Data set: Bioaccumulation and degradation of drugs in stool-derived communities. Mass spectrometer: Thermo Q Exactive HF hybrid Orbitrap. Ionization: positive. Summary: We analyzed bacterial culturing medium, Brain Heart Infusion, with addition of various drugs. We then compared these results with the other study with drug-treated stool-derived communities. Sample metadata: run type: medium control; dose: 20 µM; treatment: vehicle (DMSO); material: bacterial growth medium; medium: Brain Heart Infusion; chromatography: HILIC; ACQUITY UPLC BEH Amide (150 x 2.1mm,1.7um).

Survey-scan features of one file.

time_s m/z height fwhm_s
97 140.0819 2.3e6 5
97 141.1024 2.2e6 7
97 463.2415 2.0e6 4
97 195.1494 1.4e6 9
97 212.1282 1.2e6 12
97 338.0799 1.2e6 7
97 209.1286 1.1e6 9
97 232.1446 9.9e5 7
97 374.1746 8.2e5 7
97 364.2231 5.9e5 4
97 245.1392 5.4e5 4
97 350.1694 4.4e5 8
97 244.1310 4.2e5 6
97 383.1674 3.9e5 5
97 199.1442 3.8e5 8
98 197.1286 1.4e6 7
98 315.1453 1.2e6 7
98 277.0134 1.0e6 5
98 119.0354 1.0e6 4
98 343.0589 8.7e5 7
98 376.1869 7.8e5 5
98 360.2132 6.8e5 11
98 384.0856 6.6e5 4
98 154.1057 6.2e5 8
98 538.3241 4.7e5 4
98 117.0661 4.6e5 5
98 316.1499 4.3e5 10
98 379.1067 3.8e5 4
98 236.1647 3.7e5 10
98 284.1606 1.1e6 6
98 235.9867 6.8e5 6
98 60.7829 6.5e5 7
98 539.1801 6.2e5 5
98 116.1072 5.8e5 7
98 60.7839 4.5e5 7
98 287.0697 4.2e5 6
98 352.1731 3.7e5 6
98 507.2432 1.4e6 5
98 275.1603 6.4e5 11
98 265.1175 6.2e5 7
99 354.1345 3.8e6 4
99 136.0556 2.8e6 5
99 195.1130 2.1e6 4
99 428.2145 9.0e5 4
99 115.0869 7.8e5 5
99 155.1180 7.2e5 6
99 285.1441 6.6e5 5
99 136.5075 6.5e5 4
99 135.6184 6.1e5 4
99 158.0926 6.1e5 4
99 482.1336 3.9e5 2
99 98.0717 3.9e5 10
99 176.1071 3.5e5 7
99 222.1126 4.4e6 6
99 136.0568 2.9e6 4
99 136.0914 2.1e6 4
99 165.1024 1.5e6 9
99 227.1502 1.2e6 6
99 340.1693 9.1e5 3
99 457.2660 5.6e5 9
99 103.0546 5.5e5 5
99 146.0966 4.2e5 7
99 293.1473 4.1e5 4
99 247.0749 3.6e5 5
100 97.0764 3.2e6 6
100 84.0812 2.7e6 17
100 211.1442 1.3e6 12
100 171.1129 9.7e5 6
100 253.1550 6.6e5 6
100 541.1231 5.4e5 2
100 340.0228 5.4e5 4
100 536.3080 4.8e5 6
100 147.1129 4.2e5 5
100 315.1704 3.7e5 5
100 285.1811 3.6e5 10
100 139.9634 3.6e5 10
100 155.0816 3.0e6 5
100 169.0609 2.5e6 4
100 379.1728 2.4e6 2
100 258.1351 2.1e6 2
100 217.1184 1.1e6 6
100 241.0620 1.0e6 3
100 113.1076 7.9e5 8
100 281.0334 6.7e5 4
100 99.0556 6.4e5 4
100 355.1185 4.8e5 3
100 302.1711 4.5e5 12
100 119.0164 4.2e5 4
100 149.0235 3.9e5 13
100 159.0278 4.6e6 3
100 278.1137 2.6e6 6
100 113.0348 2.4e6 4
100 229.1184 2.4e6 8
100 295.0665 1.2e6 2
100 345.0018 1.2e6 4
100 175.0018 1.0e6 3
100 179.1180 9.7e5 7
100 264.1379 9.3e5 4
100 245.0769 9.2e5 4
100 257.1497 6.3e5 24
100 277.9972 6.2e5 4
100 415.1981 5.2e5 4
100 139.0501 4.3e5 4
100 377.1007 4.2e5 2
100 168.0656 3.7e5 6
100 286.0121 3.5e5 4
101 273.0845 4.1e6 3
101 192.1596 3.7e6 6
101 111.0556 3.6e6 14
101 236.9707 1.1e6 4
101 170.0925 9.7e5 4
101 189.1135 6.2e5 6
101 259.0791 6.2e5 3
101 216.1019 5.9e5 4
101 207.1128 3.8e5 8
101 138.0430 2.6e6 4
101 158.0271 1.1e6 31
101 302.1138 7.9e5 4
101 260.1856 3.7e5 5
101 211.0901 3.5e5 6
102 102.1029 2.9e6 4
102 118.1229 2.0e6 5
102 213.1235 1.6e6 9
102 182.1038 1.5e6 3
102 128.0820 1.2e6 4
102 225.1598 1.1e6 5
102 267.1704 9.3e5 8
102 188.1646 6.6e5 8
102 221.1285 5.2e5 5
102 210.1351 5.1e5 2
102 120.0558 3.1e6 4
102 144.0809 2.4e6 3
102 254.1234 2.1e6 3
102 458.0617 1.0e6 2
102 486.1769 1.0e6 3
102 161.1075 8.3e5 2
102 297.1457 6.8e5 2
102 195.0991 4.1e5 2
102 178.0728 4.1e5 5
102 101.0343 3.4e5 2
102 110.0203 3.5e6 19
102 146.0713 3.3e6 5
102 237.0967 8.9e5 3
102 282.1546 8.1e5 3
102 566.0930 7.8e5 2
102 163.0867 7.0e5 4
102 346.1874 6.3e5 4
102 301.1547 5.9e5 3
102 163.0603 5.6e5 5
102 152.0707 5.2e5 4
102 180.1018 4.3e5 3
102 95.0495 4.2e5 5
102 134.0714 4.1e5 4
103 67.0264 4.1e6 5
103 284.1395 2.0e6 6
103 67.2761 6.9e5 4
103 274.2743 6.6e5 4
103 185.1286 6.2e5 6
103 165.0790 5.1e5 3
103 89.5072 4.5e5 6
103 230.1291 4.5e5 3
103 186.1490 3.8e5 5
103 363.0500 2.7e6 5
103 213.0869 1.4e6 4
103 467.1999 1.2e6 3
103 136.0755 1.2e6 3
103 350.1557 8.8e5 2
103 266.8782 8.6e5 4
103 319.1614 7.9e5 2
103 314.2229 3.8e5 6
103 313.1620 1.1e6 3
103 144.1132 8.5e5 5
103 269.3382 8.4e5 3
103 124.0758 6.5e5 5
103 213.1348 6.3e5 4
103 251.1757 5.9e5 4
103 113.0712 4.6e5 4
104 215.0932 3.9e6 49
104 522.1035 2.4e6 4
104 589.1201 1.2e6 4
104 128.1072 3.3e6 5
104 160.1081 2.3e6 4
104 268.0821 1.8e6 3
104 201.0871 1.6e6 4
104 296.0330 9.1e5 6
104 184.0799 7.0e5 5
104 193.0642 6.8e5 3
105 83.0608 4.3e6 6
105 186.1238 9.6e5 3
105 269.1863 8.8e5 5
105 313.1436 6.3e5 18
105 309.2287 5.7e5 4
105 274.1664 5.4e5 3
105 230.1443 3.8e6 3
105 368.0290 2.9e6 7
105 116.1436 2.7e6 12
105 113.7259 2.4e6 3
105 100.1124 2.1e6 5
105 435.0824 1.8e6 3
105 229.0973 1.2e6 7
